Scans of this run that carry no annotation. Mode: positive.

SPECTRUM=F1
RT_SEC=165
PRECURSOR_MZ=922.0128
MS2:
97.0321[10000]
298.2478[8978]
301.0681[7007]
386.2139[7087]
522.8763[9292]
614.6568[5745]
639.8996[6693]
644.0069[8269]
656.1961[6693]
694.8069[6848]
723.1333[6613]
828.1766[5671]
841.9141[6693]
885.1999[5434]

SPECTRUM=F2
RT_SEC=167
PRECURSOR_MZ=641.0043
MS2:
213.1179[1532]
241.0547[1263]
261.1319[1017]
288.9996[1006]
337.0397[1205]
345.0678[1088]
454.1262[889]
477.9932[889]
478.0395[912]
482.2654[854]
523.5802[877]
549.9481[1006]
602.0233[10000]
603.0319[2632]

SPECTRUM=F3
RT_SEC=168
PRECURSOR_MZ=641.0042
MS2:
257.0733[940]
275.1379[1224]
327.1171[1191]
328.6610[1071]
455.9875[940]
467.0184[1136]
519.0195[973]
540.0142[1191]
556.1853[1180]
582.0130[1049]
602.0263[10000]
603.0229[1104]
607.0599[864]
619.9614[831]

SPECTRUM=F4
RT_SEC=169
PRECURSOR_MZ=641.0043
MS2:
261.0595[1953]
315.1685[1931]
316.0691[1866]
415.9669[2168]
426.1371[1760]
455.9973[2489]
465.2462[1738]
477.9596[3047]
518.0045[3154]
539.9993[4399]
582.2852[1824]
602.0160[10000]
602.1266[1738]
603.0347[2810]

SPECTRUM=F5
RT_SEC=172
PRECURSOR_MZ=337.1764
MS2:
120.0764[853]
129.0972[1035]
132.0824[2034]
143.0841[1145]
145.0977[974]
163.0347[670]
177.0443[963]
178.0883[10000]
178.1350[755]
179.0876[1510]
201.0424[1011]
211.0272[1023]
232.9243[1461]
244.1390[853]

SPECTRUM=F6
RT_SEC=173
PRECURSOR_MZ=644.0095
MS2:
106.0479[2025]
160.0073[1832]
186.0788[1560]
215.1209[1608]
258.0423[1447]
311.9566[1431]
333.9503[1318]
351.0602[1334]
393.9815[1302]
402.0396[1366]
582.0159[2090]
602.0201[10000]
603.0507[1479]
644.0062[5098]

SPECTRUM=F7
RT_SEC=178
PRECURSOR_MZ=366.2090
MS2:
116.0665[2047]
130.0645[1884]
144.0997[2554]
166.0583[3459]
174.0804[1884]
208.0989[5435]
213.1228[1975]
261.1369[3931]
279.1515[2355]
287.1716[1703]
305.1118[1758]
309.1600[10000]
315.2289[2336]
331.1797[1812]

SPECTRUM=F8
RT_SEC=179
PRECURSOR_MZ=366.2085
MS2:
116.0682[1427]
144.0982[1796]
148.0751[3066]
166.0592[1067]
208.0966[10000]
209.1036[1187]
213.1235[1307]
220.1128[939]
247.2370[804]
261.1325[1458]
279.1464[1232]
281.1703[1420]
309.1537[2764]
334.9081[804]

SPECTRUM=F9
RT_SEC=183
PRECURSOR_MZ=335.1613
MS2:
142.0857[10000]
143.0894[1364]
144.1007[1364]
150.0646[1004]
172.0395[889]
178.0509[1578]
185.0183[1019]
193.0759[1219]
196.1096[1377]
210.0944[1306]
235.0447[889]
237.0842[1047]
247.1120[1105]
277.1096[904]

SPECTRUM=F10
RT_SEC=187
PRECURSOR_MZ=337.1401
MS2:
133.1030[1324]
142.0696[1610]
178.0512[10000]
179.0482[1638]
195.1429[869]
196.1317[1140]
216.1809[1168]
256.2595[1852]
259.0589[726]
268.0435[1296]
269.1612[1068]
272.9187[1054]
295.1858[854]
331.2121[1482]

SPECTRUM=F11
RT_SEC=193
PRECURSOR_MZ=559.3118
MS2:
111.0811[10000]
111.1475[1622]
120.0873[1622]
125.0579[3721]
143.0720[9658]
185.1530[2310]
262.0849[2042]
279.1288[1545]
285.0919[1794]
291.1524[1870]
370.1184[1680]
384.6634[1641]
416.2209[2080]
509.2148[1851]

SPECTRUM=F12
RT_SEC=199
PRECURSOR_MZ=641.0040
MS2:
184.0682[1459]
213.1266[1583]
263.1351[1851]
268.1437[1691]
270.1067[1548]
361.1913[1370]
439.0942[1602]
452.1703[1388]
453.2222[1494]
472.0884[1851]
581.3018[1655]
581.9958[1494]
602.0236[10000]
603.0173[2651]

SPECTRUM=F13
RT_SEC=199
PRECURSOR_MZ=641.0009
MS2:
173.9157[1357]
200.1041[1750]
234.1090[1465]
299.1351[2250]
312.3121[1268]
325.0287[1250]
365.1556[1268]
411.1264[1357]
455.2038[1465]
473.2144[1375]
514.8398[1803]
562.0205[1625]
602.0195[10000]
603.0284[2822]

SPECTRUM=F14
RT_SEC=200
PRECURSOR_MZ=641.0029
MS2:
162.0756[1738]
184.0752[1659]
194.9339[1295]
265.0866[1675]
277.0842[1390]
285.1433[1659]
299.1354[1516]
355.6742[1422]
359.1562[1406]
548.9186[1595]
567.1369[1327]
602.0279[10000]
603.0417[2401]
640.9997[1295]

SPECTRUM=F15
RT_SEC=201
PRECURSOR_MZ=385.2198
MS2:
102.0930[1921]
107.0499[2108]
121.0997[1306]
138.9769[1754]
159.0646[1324]
177.0539[1493]
208.0620[1680]
213.0158[1996]
214.0663[1268]
219.1255[3098]
229.0669[1343]
245.0665[1586]
319.0786[1586]
385.2217[10000]

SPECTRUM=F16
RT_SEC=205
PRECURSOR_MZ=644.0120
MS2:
207.9509[1670]
246.9170[1508]
283.1418[1562]
311.1709[1652]
320.0454[1813]
362.8671[1598]
405.0767[1724]
416.8744[1724]
451.1706[1616]
455.1911[2101]
464.1548[1652]
602.0154[10000]
640.9843[1903]
644.0095[3052]

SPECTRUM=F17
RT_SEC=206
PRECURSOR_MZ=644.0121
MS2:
108.9957[1921]
110.0736[2335]
201.1012[2025]
223.1100[2769]
243.0498[2438]
287.1012[2211]
320.0921[2025]
388.9937[1942]
415.1904[1942]
473.2048[2294]
562.0209[1901]
602.0212[10000]
603.0306[2644]
644.0212[2788]

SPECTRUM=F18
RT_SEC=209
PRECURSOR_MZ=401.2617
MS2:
97.0675[1351]
115.0751[2974]
124.0784[1877]
133.0858[6743]
146.0927[1323]
177.1115[5332]
221.1401[2048]
271.1550[1409]
277.9642[1578]
291.1618[1294]
301.1209[1508]
329.1264[1437]
359.0919[1394]
399.2355[10000]

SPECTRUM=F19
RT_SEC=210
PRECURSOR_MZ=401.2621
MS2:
111.0824[1676]
115.1424[1676]
133.0844[2856]
146.9362[2010]
168.0157[2487]
173.1154[1835]
177.1090[2593]
189.0503[1869]
194.0963[1658]
214.0995[1781]
328.0498[1781]
342.9947[1710]
353.0692[1799]
399.2343[10000]

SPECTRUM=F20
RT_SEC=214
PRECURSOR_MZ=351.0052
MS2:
132.0840[1945]
132.1014[1052]
192.1023[10000]
205.1307[1025]
211.1577[865]
215.1011[906]
250.0986[1012]
283.0762[786]
292.1671[959]
297.1284[759]
305.0524[879]
326.1061[879]
335.2144[1704]
340.1133[985]

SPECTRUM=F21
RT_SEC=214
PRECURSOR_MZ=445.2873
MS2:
111.0795[2224]
122.0622[1874]
133.0884[10000]
152.1404[1716]
159.0834[1681]
173.0504[1594]
177.1113[4255]
202.0833[1647]
209.0836[1962]
227.0952[1943]
234.0800[1611]
251.0378[1594]
305.8381[1576]
443.1863[2050]

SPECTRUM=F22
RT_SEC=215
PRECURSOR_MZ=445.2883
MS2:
131.0632[2292]
131.0760[2090]
133.0839[9209]
146.0950[4766]
149.1044[3003]
177.1132[10000]
183.0783[2008]
196.0842[1886]
243.1530[1947]
295.0525[2029]
305.1390[2090]
315.1491[2170]
320.1778[1805]
331.0816[2434]

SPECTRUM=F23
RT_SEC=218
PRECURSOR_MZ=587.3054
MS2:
111.0821[8965]
125.0588[5913]
126.0604[2085]
143.0706[10000]
189.1673[1840]
228.1203[1626]
237.1390[1494]
261.1212[1823]
271.1643[1970]
293.1360[1478]
416.9606[1494]
502.5999[1527]
547.3316[1461]
558.0172[3384]

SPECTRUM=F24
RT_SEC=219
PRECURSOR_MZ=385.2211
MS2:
175.0406[1041]
181.0777[705]
187.0856[976]
199.0687[1128]
205.1263[759]
231.1466[1096]
232.0682[976]
240.0575[998]
262.0769[857]
268.2402[911]
283.9691[857]
309.9857[868]
373.6654[1270]
385.2155[10000]

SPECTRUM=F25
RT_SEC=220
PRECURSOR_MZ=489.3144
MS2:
117.0960[2101]
133.0845[10000]
155.0950[2139]
177.0533[3208]
177.1154[4729]
178.1124[1989]
194.9977[1726]
199.1281[1895]
221.1377[5308]
239.1483[1782]
259.0171[1858]
265.1583[3040]
405.7011[1708]
473.0927[1782]

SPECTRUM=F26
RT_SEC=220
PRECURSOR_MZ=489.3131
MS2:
111.0818[1521]
120.0735[1194]
124.0812[3152]
133.0857[10000]
141.0958[1119]
159.0765[895]
177.0572[1921]
177.1119[4160]
221.1427[2257]
265.1595[1624]
266.1593[1110]
376.2292[942]
378.9905[1008]
458.2154[933]

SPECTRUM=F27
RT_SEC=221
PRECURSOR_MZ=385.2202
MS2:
117.0380[919]
141.0686[859]
145.0455[879]
180.1086[849]
181.1231[919]
187.1140[999]
199.1098[1009]
201.0358[879]
221.1155[1119]
288.1243[1159]
291.1309[989]
294.0785[949]
310.0470[989]
385.2215[10000]

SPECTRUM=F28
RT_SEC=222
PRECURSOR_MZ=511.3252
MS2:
133.0851[6479]
144.0689[2595]
177.1109[10000]
195.1196[1652]
199.1232[1760]
219.1284[3757]
221.1401[2432]
273.0928[1742]
273.1552[1742]
283.1682[2632]
298.1693[2323]
306.0453[1815]
333.1553[1887]
508.5765[2722]

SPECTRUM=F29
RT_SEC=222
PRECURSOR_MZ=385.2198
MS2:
115.0769[669]
121.0656[699]
212.0319[684]
229.0920[676]
262.0852[746]
271.0747[845]
279.1129[922]
302.1913[615]
328.9953[692]
329.0830[638]
335.0334[584]
341.2578[584]
343.1511[738]
385.2206[10000]

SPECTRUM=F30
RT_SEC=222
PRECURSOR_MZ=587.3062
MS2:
98.9873[914]
111.0805[10000]
118.9926[1142]
125.0571[2255]
143.0719[6626]
187.1071[1082]
214.1121[1053]
253.1439[1082]
272.1690[894]
276.2041[953]
293.0261[973]
311.1114[1152]
435.0163[874]
558.0245[2979]

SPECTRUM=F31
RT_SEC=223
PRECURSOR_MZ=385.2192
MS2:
115.0355[446]
140.0448[442]
146.0732[402]
159.0653[372]
178.0465[481]
219.0412[382]
225.0928[491]
237.1611[397]
250.1285[382]
262.0823[1176]
339.2257[412]
353.1439[323]
365.1504[625]
385.2192[10000]

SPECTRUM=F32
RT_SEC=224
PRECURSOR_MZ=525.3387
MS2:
133.0861[10000]
139.0839[3308]
144.0788[2131]
177.1091[5591]
250.0707[1943]
287.1347[1907]
301.0392[1888]
313.2107[1943]
388.7092[1851]
391.1784[1907]
496.3188[1925]
522.5883[7104]
523.2800[2336]
523.5959[6655]

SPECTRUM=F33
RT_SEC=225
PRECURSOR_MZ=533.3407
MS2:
109.0655[1159]
111.0776[1412]
113.0623[1581]
115.0768[1686]
131.0752[1823]
133.0868[10000]
134.0905[1370]
177.1123[3013]
219.1187[1781]
221.1394[2920]
311.2386[1254]
355.2152[1317]
382.2257[1422]
501.3056[4595]

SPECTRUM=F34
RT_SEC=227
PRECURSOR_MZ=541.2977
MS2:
111.0813[234]
121.0268[109]
133.0887[115]
137.0601[91]
143.0706[124]
217.1290[89]
250.9984[91]
265.0955[106]
279.1571[85]
282.1416[91]
303.1692[96]
413.2195[119]
539.3078[98]
541.2990[10000]

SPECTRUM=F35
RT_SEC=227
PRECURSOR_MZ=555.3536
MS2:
125.1274[1090]
133.0867[10000]
145.0153[1020]
166.0892[1067]
168.1068[1149]
195.1201[1207]
221.1498[3740]
233.1377[1231]
239.1508[1172]
243.1509[1161]
497.0273[1606]
516.3155[1219]
543.6015[1043]
553.3038[2251]

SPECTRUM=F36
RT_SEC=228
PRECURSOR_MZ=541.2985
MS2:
115.0746[88]
143.0732[122]
167.9958[100]
210.1224[60]
231.1594[71]
243.1406[64]
253.1451[94]
327.0287[58]
381.2225[114]
387.1255[58]
409.2191[101]
413.2052[63]
538.5876[78]
541.2965[10000]

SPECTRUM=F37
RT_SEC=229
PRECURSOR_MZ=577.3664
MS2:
103.0735[1813]
133.0862[10000]
155.0997[2676]
168.1039[1283]
175.0979[2688]
177.1129[5659]
188.1092[1233]
192.0650[1307]
221.1379[2590]
226.2159[1332]
242.0553[1196]
279.1401[1393]
499.7190[1208]
541.3035[1356]

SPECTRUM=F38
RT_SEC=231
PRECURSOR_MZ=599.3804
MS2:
111.0735[1539]
133.0872[7378]
144.0778[1869]
166.0913[1210]
168.1096[1370]
177.1131[10000]
219.1267[1890]
221.1407[6030]
227.1031[1168]
234.0495[1295]
283.1710[1571]
327.2035[1168]
353.2195[1486]
597.2850[2568]

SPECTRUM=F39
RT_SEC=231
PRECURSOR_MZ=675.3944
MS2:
95.0849[1782]
111.0806[10000]
125.0601[4438]
135.1035[2915]
136.0837[1248]
143.0721[5898]
184.0764[1239]
241.1467[1266]
253.1448[4812]
257.1388[1266]
259.1571[2727]
271.1549[3093]
369.2224[1310]
405.2519[2041]

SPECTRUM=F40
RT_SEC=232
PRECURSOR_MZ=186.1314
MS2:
99.0656[466]
108.0057[3252]
122.0065[2086]
123.0117[332]
126.9734[292]
130.0392[632]
133.9985[296]
138.9674[1063]
157.0663[296]
165.9782[10000]
166.9848[518]
167.9738[1351]
168.9840[458]
183.9623[363]

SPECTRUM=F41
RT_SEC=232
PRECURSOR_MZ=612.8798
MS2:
117.0874[1143]
120.0768[1195]
124.0803[3130]
133.0878[10000]
157.0934[1753]
177.1115[3792]
199.1233[1766]
307.9898[1273]
359.0232[1234]
369.2189[1221]
512.6917[1169]
537.0294[1156]
558.6766[1221]
559.0255[1467]

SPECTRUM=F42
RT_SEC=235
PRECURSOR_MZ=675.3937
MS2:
99.0836[1602]
111.0808[10000]
112.1078[928]
125.0570[2051]
143.0675[3464]
159.0298[1071]
227.1638[1400]
245.1839[1324]
253.1437[1661]
259.1578[1729]
281.1251[906]
405.2462[1580]
415.1898[1011]
675.3862[1482]

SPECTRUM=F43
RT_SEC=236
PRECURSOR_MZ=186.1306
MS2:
97.0402[604]
99.0614[1162]
108.0030[1071]
109.0074[1313]
112.9908[578]
122.0066[1667]
131.0426[683]
131.0927[690]
133.0055[558]
139.9771[965]
165.9801[10000]
166.9834[1123]
167.9747[1129]
183.9998[499]

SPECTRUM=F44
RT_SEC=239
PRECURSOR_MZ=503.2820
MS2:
134.0522[1294]
135.0323[1283]
135.0803[10000]
173.0997[3291]
175.1002[1101]
191.1063[2498]
209.1168[5938]
215.1225[1135]
217.0875[1124]
303.0154[1260]
325.0912[1146]
335.2014[1703]
459.9121[1532]
487.0163[1577]

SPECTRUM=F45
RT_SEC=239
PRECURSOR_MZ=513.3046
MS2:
131.0586[528]
137.0987[548]
163.0186[514]
199.0853[533]
215.1716[450]
225.0827[431]
235.1183[455]
301.0891[518]
307.0517[479]
381.2162[455]
403.2211[553]
465.2068[426]
479.7445[445]
513.3065[10000]

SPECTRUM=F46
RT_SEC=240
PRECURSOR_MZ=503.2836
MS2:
108.0550[790]
117.0332[1387]
134.0883[809]
135.0476[670]
135.0808[10000]
136.0845[1248]
173.0945[2720]
191.1054[2812]
209.1164[4346]
241.0478[697]
269.0925[663]
321.1225[657]
354.9927[703]
501.2663[883]

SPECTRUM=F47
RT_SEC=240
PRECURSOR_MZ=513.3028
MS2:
112.0888[693]
123.0452[663]
136.0798[619]
161.0674[836]
167.0529[557]
183.0061[563]
185.0023[594]
192.1144[588]
215.1310[557]
284.1520[644]
338.1939[576]
352.1743[551]
511.2867[718]
513.2990[10000]

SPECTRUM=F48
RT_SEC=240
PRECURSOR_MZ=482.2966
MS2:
114.0995[4937]
118.0865[6123]
133.0839[10000]
136.0478[6626]
141.0550[5811]
177.1218[6123]
194.1322[5498]
208.0755[8750]
209.1230[9688]
221.1173[6562]
253.1453[6377]
361.1544[7939]
400.6798[7002]
451.0427[5874]

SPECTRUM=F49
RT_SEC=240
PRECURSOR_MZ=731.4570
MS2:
133.0868[10000]
134.0902[3091]
161.0781[1689]
177.1157[2820]
209.1240[1722]
221.1392[2888]
247.1363[1655]
265.1617[1621]
299.1495[2449]
371.0176[1554]
389.7115[1757]
414.2210[2162]
646.1071[1621]
722.9364[3091]

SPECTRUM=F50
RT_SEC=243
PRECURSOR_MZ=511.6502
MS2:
102.0690[4631]
111.0830[2335]
133.0852[10000]
147.0499[1887]
177.1167[3599]
208.1007[2393]
212.0013[2101]
231.1576[2140]
234.0689[2354]
256.0047[2373]
271.1701[3210]
302.0277[1887]
303.1848[1946]
509.3534[2004]

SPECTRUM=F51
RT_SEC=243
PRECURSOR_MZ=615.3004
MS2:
111.0793[10000]
143.0706[3870]
170.1247[1449]
194.0821[1594]
207.0425[1898]
253.1404[2666]
267.1154[1493]
275.1587[1392]
281.1396[2522]
297.1131[1421]
300.1435[1434]
359.1239[1681]
361.0366[1305]
529.0598[1522]

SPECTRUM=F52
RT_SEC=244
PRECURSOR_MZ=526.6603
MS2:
124.0768[2094]
133.0843[10000]
141.0932[2115]
144.0703[2607]
175.0981[1965]
177.1081[5107]
183.1020[2563]
189.0917[1816]
203.1076[2820]
209.1192[2136]
296.0981[2350]
451.0015[2222]
523.6006[4722]
524.2085[2158]

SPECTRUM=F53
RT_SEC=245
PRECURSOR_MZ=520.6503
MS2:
115.0756[10000]
133.0810[5972]
134.0796[4172]
135.0980[3596]
144.0767[4172]
163.1174[3921]
177.1111[8345]
221.1386[4712]
231.1595[9209]
241.1431[4065]
257.1394[4353]
345.2239[5864]
373.2279[3596]
469.2787[4209]

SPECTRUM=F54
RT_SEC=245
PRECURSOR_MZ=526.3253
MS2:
125.0594[3162]
146.1105[3354]
177.1134[5322]
181.0232[3677]
203.1096[4324]
210.1198[3999]
232.1635[3452]
251.0925[3708]
357.1839[3291]
362.1413[3774]
426.9076[3547]
436.0978[3645]
523.6071[10000]
524.5988[4160]

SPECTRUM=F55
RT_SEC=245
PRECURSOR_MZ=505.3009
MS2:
111.0806[3354]
115.0770[4119]
129.1048[1765]
189.1056[1670]
209.1180[1876]
231.1595[10000]
233.0654[1637]
240.1389[1749]
241.1456[2544]
242.1412[1844]
269.1272[1813]
289.1855[1702]
355.2151[2639]
385.9958[1860]

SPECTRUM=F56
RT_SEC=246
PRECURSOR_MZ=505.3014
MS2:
115.0748[10000]
115.1086[2842]
117.0899[2534]
217.0887[1747]
231.1210[1785]
231.1547[3416]
241.1366[1650]
250.1781[1978]
266.1438[2264]
345.2239[2438]
355.2136[4722]
373.2287[1862]
374.0354[1824]
488.2597[1708]

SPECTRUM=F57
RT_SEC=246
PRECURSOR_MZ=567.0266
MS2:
111.0793[2522]
120.0683[2563]
133.0877[10000]
143.0699[2673]
145.0825[2522]
175.0838[2585]
177.1157[4031]
193.1265[2629]
259.1554[2500]
283.1293[3125]
288.1806[2822]
305.1575[2651]
398.0164[4460]
564.5987[2888]

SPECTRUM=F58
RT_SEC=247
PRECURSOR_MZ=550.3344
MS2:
102.0702[2907]
114.1009[3288]
115.0770[7175]
125.0593[8097]
143.0680[5000]
145.0863[10000]
169.1013[3206]
177.1159[4673]
209.1196[3179]
231.1604[3152]
241.1421[4346]
263.1177[3071]
382.0525[3015]
548.0439[3613]

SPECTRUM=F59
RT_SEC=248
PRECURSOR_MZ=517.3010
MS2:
97.0674[3669]
111.0807[8896]
115.0760[10000]
117.0153[1710]
125.0585[2255]
133.0842[1804]
135.0828[2520]
143.0712[3452]
195.0244[2006]
209.1179[3064]
239.1267[2737]
305.0432[1851]
514.3157[1851]
515.3181[2473]

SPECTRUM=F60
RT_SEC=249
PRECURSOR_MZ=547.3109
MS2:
99.0801[2817]
111.0797[10000]
115.0754[6123]
117.0892[1967]
125.0591[4839]
135.1017[2761]
143.0712[2747]
153.0476[1465]
171.0674[1771]
227.1676[2218]
231.1573[4241]
231.2080[1869]
259.1954[1674]
309.0369[1827]

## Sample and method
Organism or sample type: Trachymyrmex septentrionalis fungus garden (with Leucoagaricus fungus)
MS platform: maXis
Extract: dichloromethane-methanol 2:1
Method: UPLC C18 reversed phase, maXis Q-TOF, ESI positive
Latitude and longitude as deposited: 33.08 N, 81.77 W
Material: fungus garden
Setting: Georgia (colony collection site)
Health: healthy
Data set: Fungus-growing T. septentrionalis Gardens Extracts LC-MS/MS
